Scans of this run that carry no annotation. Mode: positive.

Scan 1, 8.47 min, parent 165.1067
BEGIN PEAKS
* 85.0437: 7
* 99.0634: 5
* 107.0308: 5
* 123.0899: 6
* 124.0906: 100
* 126.1009: 8
* 146.1021: 5
* 148.0938: 19
* 155.0420: 6
* 155.0936: 5
END PEAKS

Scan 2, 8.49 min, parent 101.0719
BEGIN PEAKS
* 83.0857: 14
* 97.0121: 6
* 101.0734: 100
END PEAKS

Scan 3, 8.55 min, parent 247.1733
BEGIN PEAKS
* 80.9488: 8
* 98.9859: 6
* 124.0874: 100
* 125.0923: 12
* 149.0886: 5
* 161.0684: 10
* 165.1171: 10
* 206.1407: 8
* 232.0130: 6
* 247.1700: 16
END PEAKS

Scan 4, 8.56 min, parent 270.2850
BEGIN PEAKS
* 95.0848: 5
* 148.0845: 10
* 172.1638: 4
* 183.9774: 4
* 187.0981: 6
* 196.1284: 6
* 230.1434: 22
* 243.0928: 5
* 254.0827: 4
* 270.2817: 100
END PEAKS

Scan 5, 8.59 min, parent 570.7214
BEGIN PEAKS
* 99.1192: 8
* 184.8889: 12
* 226.9547: 11
* 227.9683: 12
* 241.1041: 8
* 300.2863: 12
* 567.8712: 10
* 568.3784: 11
* 568.5698: 9
* 570.7188: 100
END PEAKS

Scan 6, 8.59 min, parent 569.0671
BEGIN PEAKS
* 157.1328: 67
* 184.8876: 91
* 233.0329: 61
* 252.2811: 84
* 309.2973: 60
* 310.3177: 81
* 351.2271: 74
* 545.4166: 84
* 566.5501: 100
* 567.1992: 65
END PEAKS

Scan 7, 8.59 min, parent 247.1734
BEGIN PEAKS
* 107.0593: 4
* 107.9681: 4
* 124.0884: 100
* 125.0833: 4
* 148.0895: 7
* 164.0753: 4
* 165.1154: 5
* 189.1071: 5
* 205.1061: 5
* 206.1381: 12
END PEAKS

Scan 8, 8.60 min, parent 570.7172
BEGIN PEAKS
* 117.0911: 7
* 175.1330: 19
* 184.8877: 7
* 215.1529: 11
* 242.8505: 7
* 336.9261: 7
* 429.2850: 6
* 432.4796: 7
* 568.5711: 11
* 570.7177: 100
END PEAKS

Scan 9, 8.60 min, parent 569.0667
BEGIN PEAKS
* 99.0837: 59
* 117.0907: 73
* 186.1264: 86
* 241.2039: 63
* 248.1670: 100
* 282.2794: 85
* 283.2982: 52
* 302.2090: 53
* 331.2350: 51
* 362.9276: 64
END PEAKS

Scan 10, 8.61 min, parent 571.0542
BEGIN PEAKS
* 81.0304: 13
* 90.9741: 6
* 117.0901: 16
* 186.1290: 9
* 215.1492: 7
* 226.9527: 6
* 244.1706: 9
* 273.1847: 5
* 569.4088: 4
* 571.0533: 100
END PEAKS

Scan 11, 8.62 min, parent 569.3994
BEGIN PEAKS
* 140.0749: 49
* 184.8899: 52
* 186.1261: 100
* 192.0898: 40
* 215.1140: 40
* 215.1468: 74
* 244.1770: 40
* 284.8150: 42
* 391.2936: 40
* 566.5842: 42
END PEAKS

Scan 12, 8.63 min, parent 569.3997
BEGIN PEAKS
* 81.0328: 94
* 117.0898: 100
* 168.0422: 45
* 175.1355: 84
* 186.1296: 61
* 215.1490: 90
* 244.1686: 75
* 247.8292: 58
* 295.8950: 52
* 311.3214: 49
END PEAKS

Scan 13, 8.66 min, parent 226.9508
BEGIN PEAKS
* 80.9469: 6
* 90.9762: 100
* 112.0517: 6
* 158.9668: 35
* 161.1056: 6
* 163.8590: 4
END PEAKS

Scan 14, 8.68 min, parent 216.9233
BEGIN PEAKS
* 80.9475: 100
* 90.9752: 32
* 168.9433: 21
* 213.9049: 48
END PEAKS

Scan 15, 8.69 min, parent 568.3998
BEGIN PEAKS
* 81.0333: 100
* 117.0894: 74
* 157.1050: 68
* 162.9989: 56
* 233.1743: 48
* 282.2768: 72
* 295.9023: 62
* 352.8065: 63
* 565.5712: 93
* 566.5618: 59
END PEAKS

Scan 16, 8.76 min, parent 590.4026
BEGIN PEAKS
* 81.0322: 7
* 117.0930: 11
* 184.8916: 13
* 186.1283: 7
* 215.1431: 7
* 302.2144: 11
* 587.5472: 100
* 588.3856: 18
* 588.5531: 39
* 590.4007: 85
END PEAKS

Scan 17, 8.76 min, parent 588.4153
BEGIN PEAKS
* 81.0312: 62
* 85.0247: 33
* 138.0571: 37
* 184.8870: 48
* 186.1246: 100
* 247.8279: 32
* 344.9081: 46
* 540.9296: 34
* 585.4203: 37
* 586.0414: 33
END PEAKS

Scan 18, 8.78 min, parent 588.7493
BEGIN PEAKS
* 117.0904: 100
* 175.1343: 53
* 184.8940: 58
* 186.1291: 40
* 226.9497: 61
* 235.9624: 38
* 313.2039: 39
* 363.9132: 55
* 516.3425: 45
* 585.4313: 50
END PEAKS

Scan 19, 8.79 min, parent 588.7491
BEGIN PEAKS
* 81.0297: 100
* 117.0909: 60
* 157.1037: 61
* 184.8919: 33
* 186.1254: 60
* 215.1463: 45
* 267.1772: 39
* 273.1901: 52
* 305.8770: 41
* 447.2897: 29
END PEAKS

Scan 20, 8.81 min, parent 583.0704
BEGIN PEAKS
* 80.9484: 54
* 81.0314: 100
* 117.0898: 92
* 135.0986: 37
* 175.1396: 40
* 215.1524: 40
* 233.1810: 98
* 247.8304: 66
* 273.1923: 54
* 447.8262: 40
END PEAKS

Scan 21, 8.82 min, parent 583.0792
BEGIN PEAKS
* 81.0317: 48
* 87.0440: 44
* 115.0746: 28
* 117.0915: 100
* 184.8899: 31
* 186.1260: 30
* 299.1423: 34
* 302.7113: 24
* 389.2413: 25
* 495.3494: 28
END PEAKS

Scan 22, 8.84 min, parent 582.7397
BEGIN PEAKS
* 81.0356: 28
* 87.0426: 27
* 99.0801: 37
* 117.0901: 100
* 184.8931: 43
* 186.1164: 53
* 215.1457: 32
* 244.1679: 49
* 356.1971: 28
* 492.3266: 28
END PEAKS

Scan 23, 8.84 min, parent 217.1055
BEGIN PEAKS
* 80.9472: 10
* 90.9775: 5
* 170.0780: 4
* 171.0987: 4
* 217.1051: 100
END PEAKS

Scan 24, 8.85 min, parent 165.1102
BEGIN PEAKS
* 84.0443: 4
* 107.0641: 4
* 121.0727: 5
* 123.0972: 6
* 124.0872: 100
* 125.0694: 5
* 137.0975: 3
* 147.0917: 6
* 148.0881: 22
* 165.1135: 89
END PEAKS

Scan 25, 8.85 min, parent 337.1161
BEGIN PEAKS
* 89.9696: 30
* 169.0331: 100
* 173.1303: 24
* 198.1369: 22
* 214.1059: 49
* 219.9061: 23
* 231.1306: 27
* 263.1642: 21
* 268.9353: 25
* 320.1800: 23
END PEAKS

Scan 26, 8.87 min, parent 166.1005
BEGIN PEAKS
* 83.0568: 2
* 84.0476: 5
* 107.0605: 7
* 123.0813: 2
* 124.0475: 2
* 124.0875: 89
* 125.0798: 11
* 148.0884: 15
* 150.0629: 2
* 166.0981: 100
END PEAKS

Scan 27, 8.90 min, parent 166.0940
BEGIN PEAKS
* 81.0419: 3
* 83.0592: 2
* 84.0431: 6
* 107.0596: 2
* 123.0888: 2
* 124.0873: 100
* 125.0809: 12
* 148.0866: 7
* 149.0924: 2
END PEAKS

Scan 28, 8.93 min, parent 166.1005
BEGIN PEAKS
* 107.0609: 2
* 108.0490: 1
* 122.0480: 1
* 123.8592: 1
* 124.0512: 2
* 124.0864: 56
* 125.0915: 14
* 148.0462: 1
* 148.0897: 3
* 166.0978: 100
END PEAKS

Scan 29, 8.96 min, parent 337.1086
BEGIN PEAKS
* 111.0449: 3
* 132.9064: 3
* 148.8556: 3
* 152.0059: 5
* 169.0311: 4
* 169.0457: 4
* 214.0968: 4
* 257.2450: 4
* 317.0959: 4
* 337.1040: 100
END PEAKS

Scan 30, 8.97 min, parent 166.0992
BEGIN PEAKS
* 83.0610: 1
* 84.0419: 3
* 107.0099: 1
* 107.0591: 4
* 121.9727: 1
* 124.0870: 56
* 125.0705: 3
* 125.0887: 7
* 148.0882: 7
* 166.0984: 100
END PEAKS

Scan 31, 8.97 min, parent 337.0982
BEGIN PEAKS
* 83.0838: 47
* 90.9778: 65
* 104.0101: 53
* 107.0607: 51
* 135.0105: 51
* 160.1174: 45
* 215.0636: 45
* 319.2682: 55
* 335.1624: 67
* 335.1924: 100
END PEAKS

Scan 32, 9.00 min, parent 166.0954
BEGIN PEAKS
* 84.0408: 2
* 107.0594: 7
* 124.0875: 94
* 125.0735: 11
* 125.1069: 2
* 126.0749: 3
* 137.0681: 2
* 148.0891: 9
* 149.0915: 2
* 166.0985: 100
END PEAKS

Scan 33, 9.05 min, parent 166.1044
BEGIN PEAKS
* 81.0449: 3
* 82.0631: 5
* 83.0607: 3
* 84.0465: 4
* 124.0875: 100
* 125.0837: 14
* 127.0134: 4
* 138.9437: 4
* 147.0900: 5
* 148.0872: 8
END PEAKS

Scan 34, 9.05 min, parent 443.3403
BEGIN PEAKS
* 148.0112: 9
* 170.0304: 14
* 173.0983: 9
* 195.9726: 15
* 197.0790: 9
* 216.9223: 11
* 226.9497: 10
* 399.2452: 11
* 441.3075: 10
* 443.3359: 100
END PEAKS

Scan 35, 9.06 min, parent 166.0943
BEGIN PEAKS
* 81.0410: 2
* 84.0430: 4
* 85.0406: 2
* 107.0577: 4
* 124.0875: 98
* 125.0854: 10
* 126.0982: 2
* 148.0870: 6
* 149.0744: 4
* 166.0981: 100
END PEAKS

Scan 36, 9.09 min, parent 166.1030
BEGIN PEAKS
* 81.0431: 2
* 105.0455: 4
* 107.0605: 10
* 119.0650: 2
* 124.0875: 100
* 124.1134: 3
* 125.0745: 11
* 125.1149: 5
* 148.0865: 5
* 149.0780: 7
END PEAKS

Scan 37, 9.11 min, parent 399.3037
BEGIN PEAKS
* 158.9678: 13
* 164.0436: 7
* 177.1130: 7
* 184.8897: 8
* 192.0513: 6
* 221.0119: 7
* 230.9935: 7
* 284.8159: 10
* 397.2896: 7
* 399.3055: 100
END PEAKS

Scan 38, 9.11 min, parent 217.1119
BEGIN PEAKS
* 80.9479: 100
* 90.9771: 28
* 104.0088: 43
* 147.0908: 37
* 161.1289: 29
* 163.0948: 32
* 200.0850: 29
* 201.0965: 37
* 215.0915: 37
* 215.1205: 24
END PEAKS

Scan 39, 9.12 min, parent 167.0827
BEGIN PEAKS
* 83.0580: 3
* 84.0563: 4
* 85.0403: 8
* 124.0883: 100
* 125.0864: 17
* 126.0736: 3
* 148.0867: 4
* 149.0809: 4
* 150.0841: 3
* 161.0316: 4
END PEAKS

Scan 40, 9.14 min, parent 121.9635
BEGIN PEAKS
* 82.0663: 11
* 83.0528: 8
* 95.0612: 8
* 105.0739: 7
* 108.0668: 10
* 121.9667: 100
END PEAKS

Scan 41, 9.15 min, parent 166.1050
BEGIN PEAKS
* 84.9473: 4
* 107.0573: 2
* 108.0582: 3
* 123.8636: 2
* 124.0869: 100
* 125.0855: 12
* 126.1028: 3
* 138.0956: 3
* 148.0876: 12
* 149.0901: 5
END PEAKS

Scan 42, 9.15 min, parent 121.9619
BEGIN PEAKS
* 105.0702: 49
* 107.0651: 100
END PEAKS

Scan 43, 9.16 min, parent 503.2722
BEGIN PEAKS
* 178.9939: 40
* 184.8884: 100
* 211.1913: 40
* 277.9723: 38
* 322.8266: 38
* 324.1724: 38
* 457.2816: 48
* 458.2847: 42
* 501.3225: 55
* 501.3765: 92
END PEAKS

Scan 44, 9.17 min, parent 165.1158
BEGIN PEAKS
* 80.9494: 4
* 83.0613: 5
* 107.0484: 4
* 107.0655: 7
* 108.0586: 4
* 116.9761: 4
* 124.0871: 100
* 125.0813: 17
* 148.0882: 9
* 165.1125: 40
END PEAKS

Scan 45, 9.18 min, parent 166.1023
BEGIN PEAKS
* 80.9478: 3
* 84.0429: 3
* 107.0616: 4
* 123.0951: 3
* 124.0592: 4
* 124.0868: 92
* 125.0867: 9
* 148.0880: 11
* 150.0677: 3
* 166.0992: 100
END PEAKS

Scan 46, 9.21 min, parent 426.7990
BEGIN PEAKS
* 81.0405: 35
* 90.9772: 100
* 175.0721: 29
* 211.0510: 35
* 226.9557: 36
* 285.1361: 28
* 295.1561: 28
* 385.2031: 40
* 425.2159: 64
* 425.2529: 71
END PEAKS

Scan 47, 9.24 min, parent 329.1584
BEGIN PEAKS
* 90.9762: 18
* 135.0054: 8
* 185.0733: 8
* 199.0589: 7
* 203.0538: 7
* 207.1235: 13
* 271.2121: 9
* 293.1908: 7
* 327.3293: 7
* 329.1564: 100
END PEAKS

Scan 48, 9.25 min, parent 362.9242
BEGIN PEAKS
* 90.9755: 51
* 92.9727: 12
* 158.9649: 50
* 221.0940: 14
* 226.9492: 100
* 267.2034: 11
* 305.1534: 12
* 316.0558: 12
* 361.1428: 34
* 361.2273: 11
END PEAKS

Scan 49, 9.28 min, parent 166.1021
BEGIN PEAKS
* 82.0264: 1
* 83.0603: 1
* 107.0610: 4
* 124.0866: 61
* 125.0722: 4
* 137.1080: 3
* 147.9618: 2
* 148.0868: 3
* 149.0927: 4
* 166.0990: 100
END PEAKS

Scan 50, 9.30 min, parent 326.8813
BEGIN PEAKS
* 90.9766: 100
* 104.0094: 7
* 137.0964: 5
* 148.0064: 6
* 158.9656: 34
* 190.0197: 17
* 190.9092: 6
* 190.9659: 6
* 191.0211: 7
* 251.1236: 7
END PEAKS

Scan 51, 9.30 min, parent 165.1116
BEGIN PEAKS
* 97.0769: 9
* 107.0579: 5
* 123.0659: 4
* 124.0873: 100
* 125.0839: 4
* 126.0900: 3
* 136.0775: 5
* 148.0917: 15
* 149.0631: 4
* 165.1142: 59
END PEAKS

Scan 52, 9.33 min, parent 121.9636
BEGIN PEAKS
* 116.9760: 20
* 119.9667: 10
* 121.9667: 100
END PEAKS

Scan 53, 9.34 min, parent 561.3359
BEGIN PEAKS
* 87.0437: 14
* 90.9737: 12
* 158.9660: 52
* 226.9562: 56
* 309.3336: 17
* 516.3293: 13
* 544.5054: 30
* 559.3843: 98
* 559.4385: 29
* 559.5159: 100
END PEAKS

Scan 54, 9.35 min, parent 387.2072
BEGIN PEAKS
* 126.0275: 21
* 165.0607: 19
* 184.8903: 19
* 190.9039: 23
* 216.9277: 26
* 218.9288: 22
* 241.9824: 35
* 338.3178: 25
* 341.1865: 22
* 385.2610: 100
END PEAKS

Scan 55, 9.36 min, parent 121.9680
BEGIN PEAKS
* 121.0876: 9
* 121.9677: 100
* 122.0693: 22
* 122.0967: 55
END PEAKS

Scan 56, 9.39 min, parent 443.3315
BEGIN PEAKS
* 191.0175: 7
* 195.9706: 8
* 219.0764: 7
* 309.0343: 6
* 331.9463: 8
* 399.2398: 7
* 400.2503: 6
* 441.1984: 7
* 441.3157: 10
* 443.3328: 100
END PEAKS

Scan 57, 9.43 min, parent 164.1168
BEGIN PEAKS
* 82.0624: 10
* 90.9758: 8
* 107.0579: 14
* 122.0793: 11
* 124.0858: 100
* 124.1283: 9
* 125.0830: 19
* 148.0679: 15
* 148.0870: 16
* 164.1194: 65
END PEAKS

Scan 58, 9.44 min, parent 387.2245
BEGIN PEAKS
* 80.9471: 51
* 152.0062: 68
* 168.0381: 66
* 169.0314: 44
* 191.0129: 41
* 252.8808: 59
* 341.1954: 41
* 385.1890: 55
* 385.2184: 52
* 385.2537: 100
END PEAKS

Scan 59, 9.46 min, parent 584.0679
BEGIN PEAKS
* 87.0430: 42
* 109.0631: 39
* 195.9681: 98
* 211.0983: 39
* 238.1680: 43
* 263.9583: 44
* 581.3463: 39
* 582.3311: 53
* 582.3897: 92
* 584.0683: 100
END PEAKS

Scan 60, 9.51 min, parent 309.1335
BEGIN PEAKS
* 153.0533: 7
* 206.0397: 7
* 213.9929: 7
* 250.0939: 7
* 258.9779: 8
* 263.9556: 8
* 266.1380: 7
* 307.1238: 10
* 307.1497: 9
* 309.1336: 100
END PEAKS

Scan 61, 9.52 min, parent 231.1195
BEGIN PEAKS
* 80.9472: 49
* 104.0074: 80
* 148.0895: 100
* 149.0716: 71
* 150.0706: 36
* 176.1325: 36
* 178.1132: 41
* 184.8902: 45
* 189.1186: 49
* 190.9043: 41
END PEAKS

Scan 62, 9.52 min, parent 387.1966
BEGIN PEAKS
* 90.9779: 15
* 123.0408: 11
* 148.0068: 9
* 152.0060: 10
* 191.0279: 14
* 218.8608: 10
* 255.1232: 12
* 341.1973: 16
* 385.2569: 37
* 387.1989: 100
END PEAKS

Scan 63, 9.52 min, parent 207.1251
BEGIN PEAKS
* 80.9512: 12
* 123.0580: 12
* 124.0860: 20
* 148.0891: 18
* 149.0977: 12
* 150.0684: 21
* 164.1236: 14
* 165.0760: 13
* 165.1134: 61
* 207.1263: 100
END PEAKS

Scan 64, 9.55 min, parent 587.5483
BEGIN PEAKS
* 195.9680: 6
* 235.9608: 5
* 263.9496: 5
* 337.1040: 5
* 368.9500: 7
* 494.9016: 8
* 584.0691: 6
* 584.7251: 12
* 585.2865: 5
* 587.5465: 100
END PEAKS

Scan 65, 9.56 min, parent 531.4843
BEGIN PEAKS
* 90.9771: 22
* 158.9642: 31
* 195.9740: 15
* 226.9539: 100
* 298.9776: 9
* 325.9969: 10
* 362.9222: 11
* 436.9430: 12
* 529.2535: 13
* 531.4863: 100
END PEAKS

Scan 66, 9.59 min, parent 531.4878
BEGIN PEAKS
* 90.9769: 3
* 158.9645: 3
* 169.0355: 2
* 184.8894: 1
* 226.9527: 14
* 227.9561: 2
* 331.9401: 2
* 436.9235: 1
* 529.4018: 2
* 531.4858: 100
END PEAKS

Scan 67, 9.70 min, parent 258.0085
BEGIN PEAKS
* 87.9780: 22
* 90.9764: 100
* 104.0101: 26
* 109.0990: 10
* 120.9904: 23
* 127.0743: 10
* 188.1201: 11
* 190.0211: 10
* 190.9040: 14
* 191.0169: 15
END PEAKS

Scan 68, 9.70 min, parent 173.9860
BEGIN PEAKS
* 107.9674: 62
* 118.0500: 66
* 130.0631: 72
* 131.0608: 66
* 133.0756: 100
* 158.0732: 90
* 173.9864: 100
END PEAKS

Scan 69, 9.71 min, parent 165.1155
BEGIN PEAKS
* 80.9474: 4
* 83.0615: 13
* 124.0873: 93
* 124.1471: 5
* 125.0900: 10
* 147.0883: 4
* 148.0631: 3
* 148.0871: 36
* 149.1056: 3
* 165.1131: 100
END PEAKS

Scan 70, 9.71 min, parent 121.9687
BEGIN PEAKS
* 109.0168: 15
* 121.9668: 100
END PEAKS

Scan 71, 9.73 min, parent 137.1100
BEGIN PEAKS
* 80.9466: 7
* 95.0576: 10
* 110.0700: 7
* 120.0862: 5
* 121.0789: 10
* 121.9672: 6
* 135.0870: 6
* 137.1082: 100
END PEAKS

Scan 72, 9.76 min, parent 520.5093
BEGIN PEAKS
* 90.9728: 10
* 195.9707: 21
* 216.9250: 11
* 252.2701: 11
* 264.2706: 100
* 265.2832: 29
* 331.9537: 16
* 517.2617: 16
* 517.3284: 10
* 518.4778: 10
END PEAKS

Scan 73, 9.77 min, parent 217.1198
BEGIN PEAKS
* 80.9481: 100
* 82.9458: 53
* 90.9761: 58
* 146.0892: 19
* 159.0920: 30
* 160.1098: 13
* 161.0858: 23
* 176.1227: 25
* 178.1063: 13
* 215.1311: 17
END PEAKS

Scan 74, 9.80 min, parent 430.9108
BEGIN PEAKS
* 87.0254: 7
* 90.9771: 21
* 158.9655: 34
* 226.9527: 100
* 227.1908: 6
* 255.1696: 8
* 295.8977: 7
* 428.1133: 6
* 428.3152: 20
* 429.2889: 37
END PEAKS

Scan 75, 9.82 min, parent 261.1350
BEGIN PEAKS
* 90.9785: 17
* 126.0263: 21
* 138.1051: 7
* 158.9648: 8
* 179.1040: 8
* 203.1217: 6
* 215.1343: 7
* 259.1217: 9
* 259.2569: 6
* 261.1312: 100
END PEAKS

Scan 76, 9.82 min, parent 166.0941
BEGIN PEAKS
* 81.0414: 5
* 83.0476: 2
* 107.0516: 4
* 123.0881: 3
* 124.0462: 3
* 124.0867: 100
* 125.0713: 10
* 125.0857: 9
* 148.0882: 11
* 149.0907: 4
END PEAKS

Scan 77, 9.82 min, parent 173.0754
BEGIN PEAKS
* 112.1110: 8
* 117.0591: 9
* 130.0630: 32
* 173.0786: 100
END PEAKS

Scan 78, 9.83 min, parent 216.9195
BEGIN PEAKS
* 80.9473: 87
* 82.9452: 48
* 90.9771: 100
* 91.9723: 22
* 117.0458: 35
* 173.0834: 28
* 175.1051: 24
* 176.1196: 31
* 199.1462: 23
* 203.0831: 24
END PEAKS

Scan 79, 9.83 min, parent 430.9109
BEGIN PEAKS
* 90.9777: 15
* 125.0293: 8
* 158.9653: 39
* 190.0194: 14
* 226.9547: 100
* 362.9299: 11
* 428.3053: 16
* 428.3415: 14
* 429.1889: 6
* 429.2912: 35
END PEAKS

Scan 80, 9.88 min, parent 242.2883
BEGIN PEAKS
* 90.9775: 20
* 107.9699: 15
* 173.9885: 8
* 175.0332: 8
* 186.0885: 9
* 195.0568: 8
* 195.9771: 10
* 202.1286: 8
* 213.9808: 8
* 242.2866: 100
END PEAKS

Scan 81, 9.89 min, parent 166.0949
BEGIN PEAKS
* 81.0413: 3
* 84.0434: 2
* 107.0585: 2
* 124.0870: 62
* 125.0716: 9
* 137.1108: 2
* 148.0879: 5
* 149.0817: 2
* 164.1497: 2
* 166.0976: 100
END PEAKS

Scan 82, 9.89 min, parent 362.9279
BEGIN PEAKS
* 90.9777: 100
* 158.9642: 57
* 161.0163: 18
* 191.0089: 11
* 218.0085: 11
* 226.9526: 99
* 230.0863: 10
* 305.1393: 15
* 361.1375: 11
* 361.1716: 19
END PEAKS

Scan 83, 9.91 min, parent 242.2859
BEGIN PEAKS
* 85.0994: 20
* 87.9787: 14
* 90.9759: 19
* 105.0034: 7
* 107.9658: 23
* 175.0364: 6
* 195.9722: 6
* 202.1410: 5
* 213.9847: 6
* 242.2874: 100
END PEAKS

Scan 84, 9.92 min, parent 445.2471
BEGIN PEAKS
* 90.9773: 12
* 195.9725: 33
* 263.9570: 11
* 331.9479: 24
* 399.2288: 21
* 443.2186: 11
* 443.2515: 15
* 443.2913: 17
* 443.3372: 64
* 445.2432: 100
END PEAKS

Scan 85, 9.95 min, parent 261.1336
BEGIN PEAKS
* 90.9750: 27
* 91.9827: 9
* 97.0759: 6
* 104.9905: 7
* 126.0294: 17
* 152.1256: 8
* 158.9646: 7
* 216.0072: 6
* 221.1691: 5
* 261.1305: 100
END PEAKS

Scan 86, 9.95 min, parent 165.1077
BEGIN PEAKS
* 83.0594: 6
* 107.0570: 6
* 123.0925: 4
* 124.0876: 100
* 125.0730: 13
* 125.0942: 13
* 137.0808: 3
* 148.0878: 15
* 149.0821: 3
* 150.1013: 3
END PEAKS

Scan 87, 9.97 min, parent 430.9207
BEGIN PEAKS
* 90.9766: 36
* 168.0426: 7
* 226.9523: 100
* 227.9614: 10
* 296.0941: 7
* 357.1837: 7
* 428.2501: 7
* 428.3109: 8
* 429.2144: 7
* 429.2861: 38
END PEAKS

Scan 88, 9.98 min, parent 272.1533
BEGIN PEAKS
* 148.0882: 10
* 149.0710: 9
* 184.8871: 10
* 189.1100: 10
* 197.0803: 8
* 230.1417: 47
* 231.1395: 14
* 254.1402: 10
* 270.2735: 16
* 272.1530: 100
END PEAKS

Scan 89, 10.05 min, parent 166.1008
BEGIN PEAKS
* 83.0591: 4
* 84.0447: 8
* 107.0596: 3
* 121.0760: 2
* 123.0928: 3
* 124.0876: 59
* 125.0700: 7
* 148.0867: 7
* 149.0770: 4
* 166.0988: 100
END PEAKS

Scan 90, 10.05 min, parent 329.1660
BEGIN PEAKS
* 90.9767: 39
* 91.0542: 41
* 158.9618: 56
* 165.1130: 52
* 173.9907: 39
* 177.0043: 47
* 207.1259: 100
* 213.9892: 44
* 255.1212: 42
* 283.1513: 72
END PEAKS

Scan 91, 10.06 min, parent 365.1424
BEGIN PEAKS
* 90.9777: 54
* 123.0419: 5
* 158.9611: 39
* 224.2471: 8
* 226.9528: 46
* 227.9576: 5
* 294.1471: 5
* 295.0100: 7
* 297.1115: 6
* 365.1384: 100
END PEAKS

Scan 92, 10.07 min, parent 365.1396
BEGIN PEAKS
* 90.9776: 51
* 158.9636: 44
* 162.9942: 9
* 194.0780: 8
* 226.9102: 10
* 226.9552: 62
* 295.0837: 8
* 320.1673: 8
* 363.2305: 10
* 365.1364: 100
END PEAKS

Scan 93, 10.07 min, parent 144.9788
BEGIN PEAKS
* 103.9545: 3
* 104.0491: 2
* 121.9658: 100
* 122.9690: 5
* 123.9664: 5
* 127.0945: 1
* 131.9625: 11
* 133.9636: 1
* 144.9825: 31
END PEAKS

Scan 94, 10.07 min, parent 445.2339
BEGIN PEAKS
* 90.9786: 15
* 213.9828: 10
* 226.9509: 10
* 331.9389: 22
* 376.9826: 12
* 399.2372: 25
* 399.9343: 18
* 443.2349: 18
* 443.2756: 14
* 443.3339: 100
END PEAKS

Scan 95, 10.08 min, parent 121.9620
BEGIN PEAKS
* 77.0425: 78
* 81.0549: 59
* 109.0099: 100
END PEAKS

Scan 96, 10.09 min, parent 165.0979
BEGIN PEAKS
* 82.0642: 7
* 84.0446: 4
* 107.0583: 4
* 123.0900: 2
* 124.0873: 100
* 125.0686: 5
* 125.0835: 8
* 147.0901: 6
* 148.0949: 4
* 149.0895: 2
END PEAKS

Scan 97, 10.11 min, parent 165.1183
BEGIN PEAKS
* 80.9452: 3
* 83.0731: 3
* 84.0186: 3
* 84.0476: 3
* 121.0797: 3
* 124.0874: 100
* 125.0853: 9
* 141.0682: 3
* 148.0870: 9
* 149.0934: 2
END PEAKS

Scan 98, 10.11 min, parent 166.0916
BEGIN PEAKS
* 81.0408: 3
* 95.0578: 3
* 95.0825: 3
* 107.0590: 5
* 111.0630: 4
* 124.0877: 100
* 125.0811: 7
* 148.0869: 7
* 151.0126: 3
* 151.0951: 3
END PEAKS

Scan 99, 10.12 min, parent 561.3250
BEGIN PEAKS
* 140.0845: 14
* 158.9605: 11
* 226.9522: 30
* 326.8888: 12
* 515.3231: 13
* 516.3211: 13
* 558.4323: 12
* 559.3842: 93
* 559.5172: 100
* 561.3250: 82
END PEAKS

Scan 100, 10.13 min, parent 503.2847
BEGIN PEAKS
* 83.0580: 7
* 90.9782: 13
* 161.0840: 7
* 233.0261: 11
* 399.2450: 11
* 457.2779: 16
* 458.2813: 14
* 501.2819: 7
* 501.3624: 15
* 503.2844: 100
END PEAKS

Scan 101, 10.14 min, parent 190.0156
BEGIN PEAKS
* 87.9759: 17
* 104.0086: 100
* 105.0030: 47
* 108.0054: 8
* 125.0714: 15
* 132.0575: 8
* 147.0094: 9
* 148.0126: 18
* 150.0674: 11
* 172.0851: 21
END PEAKS

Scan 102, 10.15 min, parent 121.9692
BEGIN PEAKS
* 96.0650: 13
* 98.9518: 11
* 121.9652: 100
END PEAKS

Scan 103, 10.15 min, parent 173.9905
BEGIN PEAKS
* 107.9683: 100
* 130.0710: 81
* 131.0682: 78
* 173.9920: 53
END PEAKS

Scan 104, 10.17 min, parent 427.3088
BEGIN PEAKS
* 90.9753: 68
* 158.9644: 73
* 179.1029: 33
* 226.9506: 87
* 233.0267: 34
* 237.1149: 34
* 359.2174: 50
* 367.2004: 29
* 425.2188: 100
* 425.3433: 31
END PEAKS

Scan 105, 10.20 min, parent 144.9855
BEGIN PEAKS
* 101.0718: 1
* 104.0081: 1
* 104.0472: 1
* 105.9524: 2
* 121.9662: 100
* 123.9631: 5
* 131.9615: 13
* 144.9818: 29
END PEAKS

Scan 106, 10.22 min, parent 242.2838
BEGIN PEAKS
* 90.9742: 10
* 107.9669: 6
* 151.0856: 7
* 185.0831: 8
* 195.9711: 20
* 201.1133: 7
* 202.1452: 7
* 212.9946: 9
* 213.9793: 10
* 242.2871: 100
END PEAKS

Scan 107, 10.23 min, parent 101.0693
BEGIN PEAKS
* 77.0691: 2
* 83.0837: 3
* 101.0711: 100
END PEAKS

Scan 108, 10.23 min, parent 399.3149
BEGIN PEAKS
* 90.9772: 11
* 103.0806: 9
* 132.9882: 9
* 137.0582: 11
* 183.0845: 11
* 191.0175: 9
* 201.0488: 9
* 263.9615: 13
* 331.9568: 20
* 399.3097: 100
END PEAKS

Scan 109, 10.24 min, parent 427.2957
BEGIN PEAKS
* 90.9769: 61
* 121.0584: 15
* 181.0908: 20
* 182.0918: 19
* 214.9372: 16
* 222.9757: 17
* 226.9528: 100
* 270.1163: 15
* 358.9543: 33
* 425.2185: 28
END PEAKS

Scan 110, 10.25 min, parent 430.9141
BEGIN PEAKS
* 90.9769: 21
* 157.0871: 7
* 158.9649: 29
* 226.9509: 100
* 227.9520: 9
* 230.0853: 8
* 294.9341: 10
* 428.3081: 11
* 429.2796: 29
* 429.3074: 24
END PEAKS

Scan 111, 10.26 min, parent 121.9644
BEGIN PEAKS
* 120.9863: 11
* 121.0754: 24
* 121.9673: 80
* 122.0158: 16
* 122.0707: 42
* 122.0969: 100
END PEAKS

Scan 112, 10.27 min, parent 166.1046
BEGIN PEAKS
* 81.0418: 2
* 85.0499: 5
* 97.0760: 1
* 109.0781: 2
* 124.0046: 2
* 124.0874: 100
* 125.0735: 5
* 125.0911: 7
* 137.1052: 2
* 148.0809: 2
END PEAKS

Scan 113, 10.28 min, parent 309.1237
BEGIN PEAKS
* 90.9761: 38
* 119.0623: 34
* 160.0866: 45
* 191.0303: 32
* 195.9776: 31
* 200.0980: 35
* 213.9847: 66
* 263.9593: 48
* 286.0208: 35
* 307.1541: 100
END PEAKS

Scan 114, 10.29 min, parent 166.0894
BEGIN PEAKS
* 83.0580: 7
* 84.0427: 5
* 96.0383: 4
* 107.0606: 5
* 124.0873: 100
* 124.1646: 4
* 125.0837: 18
* 148.0818: 5
* 148.1043: 4
* 149.0778: 3
END PEAKS

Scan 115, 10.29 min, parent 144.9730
BEGIN PEAKS
* 103.9552: 1
* 104.0456: 2
* 121.9324: 2
* 121.9664: 100
* 122.9693: 2
* 123.9628: 7
* 131.9640: 14
END PEAKS

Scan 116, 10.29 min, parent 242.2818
BEGIN PEAKS
* 87.9800: 9
* 90.9769: 9
* 108.0682: 8
* 148.0923: 7
* 158.0504: 5
* 173.9903: 8
* 175.0318: 9
* 195.9734: 12
* 196.0004: 7
* 242.2855: 100
END PEAKS

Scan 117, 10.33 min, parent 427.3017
BEGIN PEAKS
* 90.9774: 12
* 158.9659: 24
* 162.9972: 9
* 190.0158: 11
* 226.9498: 44
* 267.1260: 8
* 282.2893: 9
* 425.1943: 9
* 425.2961: 16
* 427.3015: 100
END PEAKS

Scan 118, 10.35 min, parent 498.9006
BEGIN PEAKS
* 90.9760: 19
* 158.9653: 49
* 184.8893: 15
* 207.0108: 10
* 226.9173: 11
* 226.9545: 100
* 235.9689: 12
* 307.1473: 16
* 403.7210: 13
* 497.2271: 17
END PEAKS

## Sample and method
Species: Homo sapiens
Mass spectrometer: impact
Sample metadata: clinical group: healthy; method: C18 reverse phase, ESI positive, Maxis Impact HD; time: day 12; material: feces; extract: ethanol-water (9:1)
Study: Malawi Legume Study
